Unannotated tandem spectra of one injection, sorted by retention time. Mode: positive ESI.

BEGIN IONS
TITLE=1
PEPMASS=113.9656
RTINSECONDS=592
72.9389 999
90.9497 397
86.0731 384
68.0513 373
91.0030 283
113.9656 230
86.0618 101
100.0080 96
67.8946 91
104.0837 68
72.0462 54
108.9604 49
END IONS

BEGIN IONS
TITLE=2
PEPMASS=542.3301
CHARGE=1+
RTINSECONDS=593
542.3293 999
146.9839 371
86.0983 206
337.2784 149
81.0717 103
67.0560 99
95.0874 78
69.0716 73
55.0559 50
71.0747 38
104.1089 35
83.0874 35
109.1031 31
79.0560 29
483.2558 26
184.0761 25
93.0717 24
57.0352 24
97.1030 20
107.0876 20
123.1190 18
91.0561 16
END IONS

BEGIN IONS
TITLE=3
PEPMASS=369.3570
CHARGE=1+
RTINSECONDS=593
369.3567 999
147.1190 267
95.0874 239
109.1032 208
81.0717 200
161.1348 189
135.1188 152
105.0718 116
67.0561 108
107.0875 108
69.0716 103
93.0718 95
121.1031 91
119.0876 90
133.1033 87
83.0873 86
149.1345 73
57.0716 73
55.0558 65
175.1505 64
123.1190 62
91.0562 56
END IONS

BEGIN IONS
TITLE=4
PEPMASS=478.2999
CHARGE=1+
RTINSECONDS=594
337.2783 999
86.0983 867
81.0717 295
67.0560 264
95.0874 247
163.0178 245
125.0019 237
69.0716 185
71.0747 156
55.0559 133
57.0715 133
83.0873 108
109.1032 102
419.2610 96
184.0763 79
57.0352 69
93.0716 66
97.1031 57
71.0873 57
98.9860 55
123.1190 49
181.0291 48
END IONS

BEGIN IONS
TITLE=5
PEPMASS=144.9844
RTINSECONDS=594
121.9682 999
62.9308 274
99.0460 203
144.9842 151
127.0408 56
103.9573 53
71.0509 47
END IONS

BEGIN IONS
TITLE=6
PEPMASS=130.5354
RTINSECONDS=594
97.0096 999
84.0827 677
84.0463 583
120.0255 412
85.0087 299
108.0247 266
78.9988 109
94.0138 88
67.9365 85
56.0510 61
126.9735 55
125.9630 53
71.9309 47
88.0062 42
END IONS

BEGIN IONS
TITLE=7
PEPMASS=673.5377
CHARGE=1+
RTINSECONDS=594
184.0762 999
673.5373 518
86.0983 347
125.0019 245
60.0825 76
104.1089 44
END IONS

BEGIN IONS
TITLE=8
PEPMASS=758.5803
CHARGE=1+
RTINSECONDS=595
184.0761 999
758.5797 557
86.0983 345
125.0018 206
60.0825 81
END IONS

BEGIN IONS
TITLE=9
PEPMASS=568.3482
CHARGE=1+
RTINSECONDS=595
184.0760 999
568.3476 665
86.0983 409
125.0018 269
60.0824 90
104.1089 46
END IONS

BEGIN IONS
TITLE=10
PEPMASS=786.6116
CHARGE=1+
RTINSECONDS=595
184.0761 999
786.6091 586
86.0983 363
125.0018 238
60.0825 84
END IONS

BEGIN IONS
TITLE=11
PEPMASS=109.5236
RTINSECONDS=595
87.0059 999
96.0112 134
78.0005 91
86.0082 64
END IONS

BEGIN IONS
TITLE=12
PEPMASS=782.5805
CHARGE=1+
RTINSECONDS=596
184.0761 999
782.5800 656
86.0983 373
125.0019 237
60.0825 85
END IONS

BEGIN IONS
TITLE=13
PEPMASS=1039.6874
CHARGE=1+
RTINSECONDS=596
184.0761 999
1039.6864 333
86.0983 311
125.0018 186
60.0825 70
104.1090 44
END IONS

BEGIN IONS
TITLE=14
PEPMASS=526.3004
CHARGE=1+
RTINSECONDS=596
526.2944 999
385.2788 907
67.0560 373
91.0561 342
79.0560 331
86.0983 250
81.0717 247
93.0718 239
105.0718 167
95.0873 149
119.0875 118
131.0873 97
55.0559 95
107.0876 95
117.0720 85
57.0351 85
184.0757 77
125.0018 67
69.0716 65
104.1088 63
71.0748 51
145.1037 49
END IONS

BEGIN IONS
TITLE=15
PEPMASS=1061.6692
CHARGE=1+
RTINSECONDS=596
1061.6698 999
146.9839 909
86.0983 457
337.2783 369
483.2552 223
81.0717 135
67.0559 116
104.1089 105
95.0874 104
69.0717 90
71.0747 74
184.0757 73
55.0558 69
359.2605 66
83.0874 49
109.1031 41
END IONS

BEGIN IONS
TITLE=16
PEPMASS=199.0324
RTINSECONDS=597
125.0045 999
158.0051 478
176.0160 383
106.9938 363
97.0095 223
74.0982 202
128.9527 125
146.9635 122
148.0206 122
78.9988 84
158.9636 76
55.9360 73
100.0776 68
130.0098 63
135.9474 51
153.9583 50
176.9745 48
END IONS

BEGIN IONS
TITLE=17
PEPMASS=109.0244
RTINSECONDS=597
86.0082 999
87.0059 317
95.0136 134
98.0154 99
77.0028 62
74.9995 49
96.0110 47
END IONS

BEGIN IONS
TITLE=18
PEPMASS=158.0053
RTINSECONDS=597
125.0045 999
97.0095 433
106.9939 245
148.0206 174
78.9988 126
120.0255 53
130.0097 50
55.9361 50
112.1141 49
END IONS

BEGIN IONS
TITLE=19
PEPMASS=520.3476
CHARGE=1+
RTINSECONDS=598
184.0760 999
520.3470 599
86.0983 338
125.0019 202
60.0825 80
END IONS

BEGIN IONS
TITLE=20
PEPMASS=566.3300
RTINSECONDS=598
566.3299 999
146.9839 322
86.0983 215
67.0560 76
91.0561 74
93.0717 71
79.0560 56
81.0717 54
104.1089 52
119.0874 50
95.0875 49
105.0718 45
71.0748 34
507.2544 31
69.0716 28
133.1031 27
55.0559 27
383.2605 26
121.1032 25
129.0567 25
107.0875 25
57.0351 22
END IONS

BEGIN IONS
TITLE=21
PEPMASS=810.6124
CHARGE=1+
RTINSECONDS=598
184.0760 999
810.6106 666
86.0983 418
125.0018 256
60.0825 86
71.0747 45
END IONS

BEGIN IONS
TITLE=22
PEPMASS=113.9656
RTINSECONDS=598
72.9389 999
86.0731 589
90.9495 469
68.0512 445
91.0027 390
113.9659 212
104.0838 151
86.0620 92
58.0667 86
72.0461 74
108.9605 62
100.0078 62
83.0873 56
79.0558 47
96.0462 43
END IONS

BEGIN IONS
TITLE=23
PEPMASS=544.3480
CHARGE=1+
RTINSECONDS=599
184.0760 999
544.3474 672
86.0983 342
125.0018 229
60.0825 82
104.1089 47
END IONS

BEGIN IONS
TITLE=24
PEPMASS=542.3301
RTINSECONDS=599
542.3297 999
146.9839 362
86.0983 256
337.2786 128
81.0717 115
67.0559 95
104.1089 85
184.0763 82
95.0874 76
69.0716 74
55.0559 51
71.0747 42
83.0875 35
93.0718 34
57.0352 32
109.1030 31
125.0019 27
79.0561 26
483.2535 26
60.0824 17
97.1030 17
105.0717 16
END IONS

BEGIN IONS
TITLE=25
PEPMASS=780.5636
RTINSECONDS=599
780.5632 999
184.0761 746
86.0983 429
146.9839 225
125.0019 189
71.0747 65
60.0825 64
104.1090 63
81.0718 60
67.0559 57
95.0874 44
57.0716 40
END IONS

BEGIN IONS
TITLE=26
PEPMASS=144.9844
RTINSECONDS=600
121.9682 999
62.9308 294
99.0460 233
144.9843 185
71.0509 65
127.0408 55
103.9575 49
END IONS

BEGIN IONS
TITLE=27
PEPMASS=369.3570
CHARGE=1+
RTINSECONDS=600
369.3566 999
147.1190 261
95.0874 221
81.0717 211
161.1349 194
109.1031 177
135.1187 126
107.0875 106
67.0560 105
119.0875 100
69.0716 97
93.0718 94
83.0873 88
133.1031 77
105.0717 77
175.1503 77
123.1189 73
121.1032 71
149.1349 69
57.0716 65
55.0558 59
97.1031 59
END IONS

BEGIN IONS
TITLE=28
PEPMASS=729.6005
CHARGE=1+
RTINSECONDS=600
184.0760 999
729.6008 565
86.0983 373
125.0018 236
60.0825 82
104.1088 57
END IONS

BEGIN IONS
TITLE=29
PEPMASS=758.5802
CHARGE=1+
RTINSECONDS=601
184.0761 999
758.5796 688
86.0983 428
125.0019 274
60.0825 95
71.0747 45
END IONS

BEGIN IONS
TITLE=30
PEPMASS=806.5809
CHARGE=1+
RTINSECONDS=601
184.0761 999
806.5800 744
86.0983 422
125.0018 264
60.0825 93
71.0747 52
END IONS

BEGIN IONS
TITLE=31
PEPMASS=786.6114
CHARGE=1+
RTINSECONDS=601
184.0761 999
786.6094 569
86.0983 407
125.0018 249
60.0825 88
71.0747 45
END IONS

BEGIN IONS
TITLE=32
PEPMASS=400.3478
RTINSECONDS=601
85.0303 999
400.3475 651
60.0825 103
379.2559 49
END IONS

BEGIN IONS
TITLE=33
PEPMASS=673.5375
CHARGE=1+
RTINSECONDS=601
184.0761 999
673.5371 551
86.0983 352
125.0018 220
60.0824 82
END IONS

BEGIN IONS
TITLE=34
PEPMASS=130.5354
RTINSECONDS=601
97.0095 999
84.0826 623
84.0462 464
85.0086 349
120.0256 348
108.0248 263
78.9988 103
125.9628 100
67.9365 74
94.0140 69
56.0511 55
93.0385 51
85.0861 43
107.9523 43
60.9880 42
126.9737 40
END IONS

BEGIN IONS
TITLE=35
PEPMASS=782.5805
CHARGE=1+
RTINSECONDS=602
184.0760 999
782.5797 683
86.0983 398
125.0018 260
60.0825 86
71.0747 41
END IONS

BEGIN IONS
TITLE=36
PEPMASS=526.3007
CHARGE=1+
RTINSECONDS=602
526.3004 999
508.2892 160
62.0618 106
91.0561 89
385.2787 81
67.0560 75
79.0561 67
93.0718 65
81.0717 54
105.0718 42
98.9861 40
117.0718 32
119.0875 32
95.0875 30
107.0873 27
131.0876 26
133.1034 18
129.0720 17
145.1032 15
157.1037 13
55.0558 13
69.0715 12
END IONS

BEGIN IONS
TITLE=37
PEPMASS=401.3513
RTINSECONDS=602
85.0303 999
401.3509 774
86.0336 207
60.0825 110
END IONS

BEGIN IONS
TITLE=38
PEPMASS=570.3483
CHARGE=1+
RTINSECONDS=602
184.0760 999
570.3482 985
104.1089 780
86.0983 479
125.0018 249
60.0824 159
59.0746 152
58.0668 133
256.0977 76
415.2016 56
222.0918 52
412.2151 45
312.1243 44
71.0747 42
END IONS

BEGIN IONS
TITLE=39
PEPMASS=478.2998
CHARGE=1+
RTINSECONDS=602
478.3010 999
86.0983 355
337.2782 325
460.2883 270
62.0618 174
81.0717 172
67.0560 137
95.0874 131
163.0178 103
125.0018 95
69.0716 77
55.0559 74
71.0747 65
98.9861 64
109.1031 58
57.0715 55
306.2838 48
184.0761 46
83.0873 43
419.2609 41
79.0560 39
71.0873 39
END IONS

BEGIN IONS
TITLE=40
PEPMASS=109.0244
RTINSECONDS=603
86.0083 999
87.0059 252
95.0136 140
98.0153 108
77.0029 85
109.0245 56
74.9995 44
END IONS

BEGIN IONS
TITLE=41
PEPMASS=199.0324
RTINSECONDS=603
125.0045 999
158.0051 420
106.9939 397
176.0160 374
97.0095 235
74.0982 230
148.0206 130
146.9635 124
128.9527 116
78.9989 87
55.9360 82
100.0775 69
158.9635 67
176.9746 58
130.0100 56
153.9581 49
135.9474 45
END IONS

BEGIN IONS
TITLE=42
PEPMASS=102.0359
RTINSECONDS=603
85.0303 999
87.0697 137
60.0461 131
56.9665 128
74.0618 123
57.0352 116
56.0511 94
84.0462 92
79.0197 41
END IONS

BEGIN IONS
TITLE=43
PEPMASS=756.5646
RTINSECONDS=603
184.0760 999
756.5630 604
86.0983 360
125.0018 225
60.0825 74
END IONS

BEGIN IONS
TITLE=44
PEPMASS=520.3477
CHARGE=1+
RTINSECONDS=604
184.0761 999
520.3472 622
86.0983 351
125.0018 203
60.0825 79
104.1090 50
END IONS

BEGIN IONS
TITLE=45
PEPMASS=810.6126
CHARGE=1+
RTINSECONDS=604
184.0761 999
810.6107 610
86.0983 415
125.0018 250
60.0825 88
71.0747 43
END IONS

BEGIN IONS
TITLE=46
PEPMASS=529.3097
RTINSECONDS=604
529.3120 999
478.3000 320
519.1671 239
62.0618 184
67.0560 180
511.2985 137
91.0562 126
471.1660 121
79.0561 116
81.0717 112
526.3015 90
93.0718 88
226.9431 83
460.2877 80
95.0875 78
337.2783 75
188.9276 69
105.0718 55
55.0560 53
119.0879 45
479.3052 45
69.0717 45
END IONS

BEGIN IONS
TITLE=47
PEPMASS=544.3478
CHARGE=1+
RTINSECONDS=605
184.0760 999
544.3471 765
86.0983 412
125.0018 233
104.1089 121
60.0825 94
END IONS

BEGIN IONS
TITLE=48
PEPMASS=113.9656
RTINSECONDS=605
72.9389 999
86.0731 458
68.0512 369
90.9496 345
91.0028 280
113.9656 169
86.0617 93
104.0836 84
72.0462 80
96.0463 59
72.0827 48
100.0076 47
58.0665 42
69.0714 40
END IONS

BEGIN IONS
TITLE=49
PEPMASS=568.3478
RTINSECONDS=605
568.3475 999
184.0760 806
104.1089 735
86.0983 509
125.0018 262
60.0825 170
71.0747 58
END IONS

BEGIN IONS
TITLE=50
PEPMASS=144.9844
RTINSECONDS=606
121.9681 999
62.9307 264
99.0459 197
144.9841 186
127.0409 64
103.9574 63
71.0509 57
END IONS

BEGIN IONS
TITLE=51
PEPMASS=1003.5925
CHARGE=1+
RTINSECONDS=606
502.2996 999
526.3001 694
478.2996 233
1003.5915 209
62.0617 119
67.0559 91
91.0561 86
81.0716 82
93.0717 73
95.0873 64
79.0560 63
105.0717 56
361.2785 54
119.0875 52
337.2785 45
98.9861 45
END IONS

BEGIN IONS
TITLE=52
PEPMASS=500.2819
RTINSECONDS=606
500.2816 999
457.2387 181
337.2785 124
120.9681 88
439.2278 66
195.0058 60
67.0559 49
95.0873 44
81.0716 35
377.2702 29
176.9953 25
69.0718 25
109.1029 18
55.0558 17
145.9996 15
359.2605 15
93.0717 13
79.0560 12
83.0874 12
164.0104 10
135.1192 9
133.1026 8
END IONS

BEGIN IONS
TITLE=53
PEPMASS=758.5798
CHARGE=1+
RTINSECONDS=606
184.0760 999
758.5790 647
86.0982 399
125.0017 234
60.0824 88
END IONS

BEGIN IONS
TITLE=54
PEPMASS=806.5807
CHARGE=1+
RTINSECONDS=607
184.0760 999
806.5800 672
86.0983 424
125.0018 271
60.0825 89
71.0747 51
END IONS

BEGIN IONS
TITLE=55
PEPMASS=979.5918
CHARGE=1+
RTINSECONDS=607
502.2996 999
478.2995 635
979.5916 239
337.2780 151
62.0618 103
81.0717 97
67.0560 90
95.0874 77
91.0560 54
361.2794 53
79.0561 51
93.0717 48
119.0875 47
69.0716 45
98.9860 43
105.0718 43
END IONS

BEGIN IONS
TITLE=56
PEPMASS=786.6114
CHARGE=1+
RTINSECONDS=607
184.0760 999
786.6085 587
86.0982 376
125.0018 230
60.0824 82
END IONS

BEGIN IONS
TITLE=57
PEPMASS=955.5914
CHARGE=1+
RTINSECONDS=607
478.2992 999
337.2781 222
955.5911 156
81.0716 61
62.0617 58
67.0560 54
95.0874 50
184.0759 49
END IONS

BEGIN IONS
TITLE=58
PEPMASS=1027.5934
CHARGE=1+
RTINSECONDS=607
526.3000 999
502.2993 532
1027.5867 119
91.0560 93
67.0560 88
62.0617 85
79.0561 74
184.0758 74
104.1089 69
81.0717 60
105.0717 52
86.0982 52
93.0716 50
119.0874 48
95.0873 41
END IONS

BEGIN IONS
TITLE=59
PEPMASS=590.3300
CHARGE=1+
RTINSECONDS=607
590.3297 999
104.1089 610
86.0982 167
146.9838 129
531.2552 126
60.0824 40
71.0747 29
91.0561 26
67.0560 25
END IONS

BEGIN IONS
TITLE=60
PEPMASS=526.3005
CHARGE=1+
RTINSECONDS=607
526.3004 999
508.2888 143
62.0617 138
385.2789 113
79.0560 75
91.0560 68
93.0716 63
81.0715 59
67.0559 56
105.0717 55
117.0718 35
119.0874 35
95.0872 30
96.9476 24
107.0875 23
98.9858 23
131.0876 22
133.1034 18
514.8736 18
232.1730 18
129.0725 16
93.9896 15
END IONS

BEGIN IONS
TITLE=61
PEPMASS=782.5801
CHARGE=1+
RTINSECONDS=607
184.0761 999
782.5800 579
86.0983 357
125.0018 245
60.0825 81
END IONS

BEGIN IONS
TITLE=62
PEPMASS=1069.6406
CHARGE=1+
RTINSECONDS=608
568.3475 999
184.0760 811
104.1089 750
86.0983 389
125.0018 196
60.0825 149
71.0747 48
END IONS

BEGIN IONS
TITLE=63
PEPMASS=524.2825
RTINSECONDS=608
524.2818 999
184.0760 198
104.1088 185
481.2384 128
86.0983 114
120.9680 74
463.2285 71
195.0058 59
125.0018 53
60.0825 40
401.2720 34
176.9950 33
67.0559 28
91.0561 27
361.2780 26
79.0559 25
95.0874 25
81.0717 24
93.0717 23
383.2601 20
119.0872 19
105.0717 17
END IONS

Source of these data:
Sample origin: Homo sapiens
Study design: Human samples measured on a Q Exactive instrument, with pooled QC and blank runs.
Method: Q Exactive
Data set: data grenoble-08-06-2020-blabla
